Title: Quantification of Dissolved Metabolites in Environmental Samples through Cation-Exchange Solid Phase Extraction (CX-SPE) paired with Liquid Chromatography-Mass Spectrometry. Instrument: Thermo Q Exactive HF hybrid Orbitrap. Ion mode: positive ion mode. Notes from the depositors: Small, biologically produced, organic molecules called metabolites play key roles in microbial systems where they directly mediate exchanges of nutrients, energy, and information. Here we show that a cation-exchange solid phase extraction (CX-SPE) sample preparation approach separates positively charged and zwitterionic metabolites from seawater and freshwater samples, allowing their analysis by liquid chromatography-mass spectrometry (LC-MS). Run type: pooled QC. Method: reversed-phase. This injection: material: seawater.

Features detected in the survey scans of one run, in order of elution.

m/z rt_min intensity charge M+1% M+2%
470.233 8.48 8.5e4 1 31 -
331.133 8.50 1.2e5 1 20 -
228.105 8.50 1.3e5 - - -
412.176 8.50 8.0e4 - - -
201.560 8.51 9.6e4 - - -
141.051 8.52 1.5e5 - - -
152.036 8.52 8.6e4 - - -
199.169 8.54 8.8e4 - - -
370.296 8.54 3.0e5 1 23 -
237.091 8.54 2.9e5 1 17 -
191.107 8.54 1.8e5 - - -
255.102 8.54 1.7e5 1 16 -
184.003 8.55 1.4e5 - - -
268.180 8.55 1.3e5 - - -
246.149 8.55 1.0e5 - - -
94.546 8.55 1.4e5 - - -
94.547 8.55 8.0e4 - - -
284.041 8.57 3.4e5 - - -
311.186 8.57 1.9e5 1 23 -
273.149 8.57 8.0e4 - - -
295.227 8.58 2.2e5 1 20 -
376.270 8.58 2.1e5 1 33 -
277.216 8.58 1.0e5 1 26 -
323.222 8.58 8.1e4 - - -
245.175 8.60 1.3e5 - - -
271.003 8.61 1.6e5 - - -
335.128 8.62 1.0e5 - - -
188.564 8.63 4.3e5 - - -
478.171 8.63 1.3e5 1 34 -
450.140 8.63 2.9e5 1 27 -
455.095 8.63 9.0e4 - - -
269.154 8.64 3.0e5 1 21 -
277.180 8.67 1.1e5 - - -
219.607 8.68 1.0e5 - - -
197.060 8.69 7.9e4 - - -
470.233 8.69 7.9e4 - - -
375.102 8.69 2.7e5 1 22 -
380.081 8.69 2.3e5 1 16 -
183.081 8.69 1.7e5 - - -
300.160 8.69 1.5e5 1 23 -
209.060 8.69 9.1e4 - - -
198.185 8.69 8.0e4 - - -
277.084 8.70 3.9e5 1 18 -
188.055 8.70 2.5e5 2 29 -
238.123 8.70 1.7e5 1 20 -
343.296 8.70 1.7e5 1 22 -
102.092 8.70 1.4e5 - - -
270.157 8.72 4.4e5 - - -
215.594 8.72 1.3e5 - - -
291.136 8.72 1.9e5 - - -
404.207 8.72 7.9e4 - - -
297.243 8.73 3.4e5 1 19 -
286.180 8.73 2.6e5 1 19 -
432.239 8.73 1.4e5 1 35 -
387.181 8.73 8.4e4 - - -
333.264 8.74 6.3e5 1 20 -
227.136 8.74 3.8e5 2 25 -
102.092 8.74 1.6e5 - - -
355.246 8.74 1.2e5 - - -
315.253 8.74 1.2e5 - - -
279.232 8.74 2.8e5 - - -
167.070 8.75 2.0e5 - - -
247.133 8.75 5.0e5 1 20 -
207.560 8.75 4.4e5 2 22 -
292.191 8.75 1.1e5 - - -
195.102 8.76 5.7e5 - - -
373.086 8.76 1.5e5 1 30 -
335.128 8.76 1.3e5 1 21 -
95.044 8.76 1.8e5 - - -
188.564 8.77 4.1e5 - - -
102.092 8.77 1.3e5 - - -
353.215 8.78 1.1e5 - - -
209.077 8.79 1.5e5 - - -
103.032 8.79 2.7e5 - - -
275.278 8.79 1.5e5 - - -
102.027 8.79 1.1e5 - - -
399.211 8.81 1.4e5 1 29 -
167.999 8.82 9.2e4 - - -
188.564 8.83 4.0e5 - - -
224.201 8.83 1.3e5 - - -
331.191 8.83 1.4e5 1 21 -
249.131 8.84 1.3e5 - - -
230.248 8.85 1.2e5 - - -
111.537 8.87 8.5e4 - - -
95.050 8.89 4.1e5 - - -
102.092 8.89 1.4e5 - - -
308.259 8.90 1.4e5 - - -
102.028 8.90 1.3e5 - - -
251.107 8.90 9.0e4 - - -
339.153 8.91 1.8e5 1 24 -
269.117 8.91 1.6e5 1 21 -
102.041 8.91 1.2e5 - - -
359.243 8.94 1.4e5 1 35 -
362.124 8.94 9.1e4 - - -
193.102 8.94 1.1e5 - - -
135.097 8.95 3.5e5 1 18 -
192.096 8.95 2.9e5 - - -
313.179 8.95 1.0e5 - - -
315.188 8.95 9.5e4 - - -
207.175 8.95 1.4e5 - - -
307.097 8.96 7.8e4 - - -
219.117 8.97 1.6e5 1 20 -
226.217 8.97 1.2e5 - - -
319.133 8.97 2.4e5 1 30 -
94.546 8.98 1.3e5 - - -
433.184 8.98 8.5e4 - - -
474.210 8.98 3.8e5 1 25 -
367.086 8.98 8.7e4 - - -
202.070 8.99 5.1e5 2 22 -
195.070 8.99 4.2e5 2 19 -
305.115 8.99 2.1e5 1 20 -
222.584 8.99 1.6e5 - - -
328.191 8.99 1.5e5 1 25 -
215.583 8.99 1.0e5 - - -
273.163 8.99 7.7e4 - - -
253.126 9.00 7.9e4 - - -
209.077 9.02 1.7e5 - - -
318.281 9.02 9.3e4 - - -
348.160 9.03 8.5e4 1 29 -
255.102 9.04 1.3e5 1 23 -
437.044 9.04 9.2e4 1 30 42
102.041 9.04 1.3e5 - - -
188.564 9.05 4.6e5 - - -
208.615 9.07 1.2e5 - - -
102.028 9.07 1.2e5 - - -
327.008 9.07 7.7e4 - - -
209.190 9.07 1.9e5 1 16 -
255.196 9.07 7.6e4 - - -
209.077 9.08 1.6e5 - - -
281.117 9.09 1.4e5 - - -
102.028 9.09 1.2e5 - - -
263.107 9.09 1.2e5 - - -
272.222 9.10 1.4e5 - - -
376.260 9.10 5.3e5 1 23 -
421.318 9.10 3.5e5 1 25 -
398.242 9.10 1.1e5 - - -
272.259 9.10 9.2e4 - - -
188.564 9.11 4.2e5 - - -
102.092 9.11 1.4e5 - - -
460.212 9.14 1.2e5 1 32 -
234.186 9.14 8.9e4 - - -
339.153 9.16 4.3e5 1 24 -
261.149 9.16 1.2e5 - - -
287.164 9.16 8.0e4 - - -
440.171 9.18 1.9e5 1 32 -
334.234 9.18 8.9e4 - - -
95.050 9.18 3.6e5 - - -
448.218 9.18 3.4e5 1 24 -
331.133 9.18 2.9e5 - - -
295.191 9.18 1.8e5 1 20 -
431.192 9.18 1.6e5 1 22 -
289.176 9.18 1.1e5 - - -
476.250 9.19 1.6e5 1 28 -
102.092 9.20 1.3e5 - - -
269.175 9.20 1.3e5 - - -
453.174 9.20 1.2e5 - - -
247.170 9.21 1.0e5 - - -
188.564 9.24 3.9e5 - - -
209.077 9.25 1.5e5 - - -
102.092 9.26 1.3e5 - - -
95.050 9.28 3.7e5 - - -
199.988 9.28 1.8e5 - - -
460.195 9.29 1.7e5 - - -
272.259 9.32 4.9e5 1 17 -
188.564 9.33 3.8e5 - - -
275.118 9.33 2.6e5 1 18 -
209.077 9.33 1.5e5 - - -
102.028 9.34 1.1e5 - - -
102.092 9.34 1.4e5 - - -
498.176 9.34 1.2e5 1 32 -
304.191 9.35 1.8e5 1 18 -
106.029 9.35 9.7e4 - - -
253.123 9.36 4.5e5 1 19 -
171.006 9.36 2.7e5 - - -
94.546 9.36 1.4e5 - - -
173.030 9.37 5.5e5 - - -
247.170 9.37 1.0e5 - - -
169.009 9.37 9.6e4 - - -
242.177 9.38 1.5e5 - - -
95.050 9.39 3.3e5 - - -
348.217 9.40 3.5e5 1 24 -
382.057 9.40 5.5e5 1 21 10
237.128 9.40 4.0e5 1 14 -
305.115 9.40 1.3e5 - - -
328.191 9.40 1.2e5 - - -
202.070 9.40 1.0e5 - - -
288.254 9.41 2.9e5 1 19 -
222.584 9.41 2.3e5 2 23 -
170.097 9.41 1.4e5 - - -
188.563 9.42 3.9e5 - - -
278.248 9.42 2.6e5 - - -
437.175 9.43 1.3e5 1 39 -
392.244 9.44 3.6e5 1 22 -
301.180 9.44 2.1e5 1 21 -
472.213 9.44 1.3e5 1 32 -
336.254 9.44 7.7e4 - - -
436.270 9.48 1.5e5 1 24 -
410.052 9.48 1.3e5 1 19 -
102.028 9.48 1.2e5 - - -
488.226 9.49 3.7e5 1 31 -
199.988 9.49 1.7e5 - - -
265.180 9.49 1.1e5 - - -
410.160 9.49 8.1e4 - - -
102.092 9.49 1.4e5 - - -
447.199 9.50 8.8e4 - - -
95.050 9.51 3.8e5 - - -
480.296 9.51 7.7e4 - - -
209.077 9.52 1.6e5 - - -
289.134 9.52 1.0e5 - - -
334.192 9.53 9.5e4 - - -
188.564 9.53 4.4e5 - - -
430.202 9.54 2.6e5 1 29 -
223.064 9.54 2.5e5 - - -
315.196 9.54 2.0e5 1 21 -
297.083 9.54 1.5e5 - - -
197.537 9.54 8.3e4 - - -
337.075 9.54 8.2e4 - - -
568.349 9.54 1.0e5 1 30 -
218.050 9.54 1.0e5 - - -
267.091 9.55 1.6e5 2 31 -
214.253 9.55 8.7e4 - - -
437.194 9.55 6.2e5 1 23 -
268.110 9.55 2.3e5 2 35 -
247.596 9.55 2.2e5 2 26 -
102.092 9.55 1.6e5 - - -
453.168 9.55 1.3e5 1 32 -
281.139 9.55 1.3e5 - - -
514.317 9.56 4.1e5 1 35 -
119.086 9.56 2.1e5 - - -
135.081 9.56 9.9e4 - - -
612.375 9.56 8.1e4 1 52 -
184.037 9.56 8.4e4 - - -
656.401 9.56 8.3e4 1 33 -
102.027 9.57 1.1e5 - - -
111.021 9.58 3.5e5 - - -
303.196 9.58 1.0e5 - - -
222.584 9.58 9.5e4 - - -
283.133 9.59 3.9e5 1 23 -
265.123 9.59 2.1e5 1 22 -
440.171 9.59 9.3e4 - - -
251.164 9.60 1.9e5 - - -
352.155 9.60 1.0e5 - - -
277.217 9.60 1.0e5 - - -
209.077 9.61 1.9e5 - - -
166.065 9.61 1.5e5 - - -
380.186 9.61 7.8e4 - - -
188.564 9.62 4.0e5 - - -
534.256 9.62 2.2e5 1 29 -
297.073 9.62 2.1e5 1 16 -
219.113 9.62 1.3e5 - - -
517.229 9.62 1.2e5 1 33 -
562.287 9.63 1.0e5 1 21 -
327.159 9.65 1.4e5 1 28 -
329.215 9.66 8.5e4 - - -
102.533 9.67 5.2e5 - - -
162.547 9.67 1.0e5 - - -
468.166 9.67 9.9e4 - - -
359.128 9.67 8.1e4 - - -
295.227 9.67 8.2e4 - - -
404.265 9.68 1.4e5 1 27 -
256.227 9.68 1.1e5 - - -
355.238 9.69 3.1e5 1 26 -
281.248 9.70 1.5e5 - - -
299.258 9.70 1.4e5 - - -
219.138 9.70 1.3e5 - - -
265.123 9.70 1.3e5 1 22 -
308.280 9.71 4.4e5 1 20 -
279.207 9.71 3.7e5 1 17 -
291.253 9.71 2.4e5 1 18 -
283.133 9.71 2.3e5 1 17 -
167.549 9.71 1.3e5 - - -
313.235 9.71 1.2e5 - - -
474.211 9.71 4.4e5 1 22 -
336.311 9.71 9.8e4 - - -
149.060 9.72 6.2e5 1 8 -
337.105 9.72 5.1e5 1 22 -
332.150 9.72 2.2e5 1 22 -
315.123 9.72 1.9e5 1 22 -
360.181 9.72 2.8e5 1 25 -
488.099 9.72 1.1e5 1 31 -
410.160 9.72 1.0e5 - - -
335.279 9.74 3.5e5 1 19 -
430.202 9.74 1.9e5 1 29 -
357.261 9.74 1.4e5 - - -
380.338 9.74 8.8e4 - - -
437.175 9.75 7.7e4 - - -
239.623 9.75 2.5e5 2 25 -
230.248 9.75 1.1e5 - - -
102.092 9.76 1.4e5 - - -
379.306 9.77 2.1e5 1 26 -
297.243 9.77 2.1e5 1 21 -
279.232 9.77 2.0e5 1 21 -
315.253 9.77 1.6e5 - - -
332.280 9.78 2.7e5 1 19 -
401.288 9.78 1.6e5 1 20 -
356.280 9.78 1.0e5 - - -
337.235 9.78 8.4e4 - - -
218.130 9.78 1.4e5 - - -
281.118 9.78 9.5e4 - - -
440.359 9.79 4.7e5 1 25 -
331.230 9.79 3.2e5 - - -
94.546 9.79 1.3e5 - - -
162.985 9.79 8.0e4 - - -
94.546 9.80 1.4e5 - - -
102.092 9.80 1.4e5 - - -
484.385 9.80 1.1e5 - - -
299.034 9.80 9.7e4 - - -
299.258 9.81 1.6e5 1 22 -
281.248 9.81 9.3e4 - - -
219.138 9.81 8.9e4 - - -
239.107 9.81 4.4e5 1 20 -
188.564 9.81 3.2e5 - - -
303.232 9.83 7.8e4 - - -
115.016 9.85 2.0e5 - - -
188.564 9.86 3.9e5 - - -
267.172 9.86 8.9e4 - - -
281.117 9.86 2.0e5 1 17 -
102.028 9.87 1.1e5 - - -
263.107 9.88 2.8e5 1 17 -
200.201 9.89 1.6e5 - - -
442.202 9.89 2.2e5 1 29 -
315.253 9.89 1.7e5 - - -
313.180 9.89 1.3e5 - - -
314.184 9.89 1.1e5 - - -
470.233 9.89 7.6e4 1 45 -
135.097 9.90 1.3e5 - - -
102.041 9.90 1.1e5 - - -
502.242 9.91 2.8e5 1 29 -
209.077 9.91 1.7e5 - - -
371.093 9.92 4.3e5 - - -
468.166 9.92 9.2e4 1 33 -
430.202 9.93 3.0e5 1 27 -
267.091 9.93 7.5e4 - - -
94.546 9.94 1.2e5 - - -
104.532 9.94 9.0e4 - - -
143.011 9.94 3.1e5 - - -
239.623 9.94 1.2e5 - - -
372.096 9.94 1.1e5 - - -
140.015 9.94 9.8e4 - - -
274.036 9.97 3.2e5 1 17 10
167.994 9.97 1.8e5 - - -
302.306 9.98 2.3e5 1 25 -
188.563 9.99 3.1e5 - - -
259.128 9.99 8.5e4 - - -
218.102 10.00 1.1e5 2 32 -
440.175 10.00 9.5e4 - - -
458.197 10.01 1.9e5 1 30 -
188.564 10.04 3.4e5 - - -
380.150 10.04 1.7e5 1 21 -
408.181 10.04 1.0e5 1 28 -
111.021 10.08 3.5e5 - - -
102.092 10.08 1.3e5 - - -
102.028 10.08 1.1e5 - - -
285.112 10.09 2.7e5 1 17 -
102.041 10.10 1.1e5 - - -
336.254 10.10 8.8e4 - - -
488.226 10.10 4.2e5 1 30 -
255.232 10.11 1.1e5 - - -
371.093 10.11 4.0e5 1 24 11
103.038 10.11 1.4e5 - - -
447.199 10.11 9.4e4 - - -
347.215 10.12 2.6e5 1 21 -
325.238 10.13 9.8e4 - - -
279.232 10.14 8.8e4 - - -
258.279 10.15 2.0e5 1 23 -
167.549 10.19 1.2e5 - - -
319.227 10.21 3.4e5 1 21 -
536.244 10.21 8.6e4 1 51 -
277.180 10.22 6.2e5 1 20 -
221.117 10.22 1.6e5 1 15 -
102.092 10.22 1.4e5 - - -
147.044 10.22 9.6e4 - - -
458.197 10.22 1.5e5 1 30 -
95.050 10.25 2.7e5 - - -
442.202 10.25 1.4e5 1 40 -
399.251 10.25 2.8e5 1 16 -
620.292 10.25 7.7e4 - - -
313.228 10.26 8.8e4 - - -
318.301 10.27 1.4e5 1 24 -
111.021 10.28 3.3e5 - - -
148.025 10.28 1.2e5 - - -
305.269 10.28 1.7e5 1 16 -
309.206 10.28 9.5e4 - - -
322.295 10.29 2.2e5 1 22 -
102.092 10.29 1.3e5 - - -
319.040 10.29 7.9e4 - - -
388.212 10.30 8.8e4 1 27 -
358.980 10.30 1.0e5 - - -
163.075 10.31 1.9e5 - - -
343.154 10.31 1.1e5 1 23 -
365.136 10.31 1.1e5 - - -
380.150 10.31 8.4e4 - - -
102.028 10.32 1.1e5 - - -
102.041 10.33 1.1e5 - - -
312.254 10.33 7.7e4 - - -
356.280 10.34 1.2e5 - - -
293.175 10.35 1.6e5 1 20 -
188.564 10.35 3.5e5 - - -
470.197 10.35 1.0e5 - - -
442.202 10.36 1.4e5 1 37 -
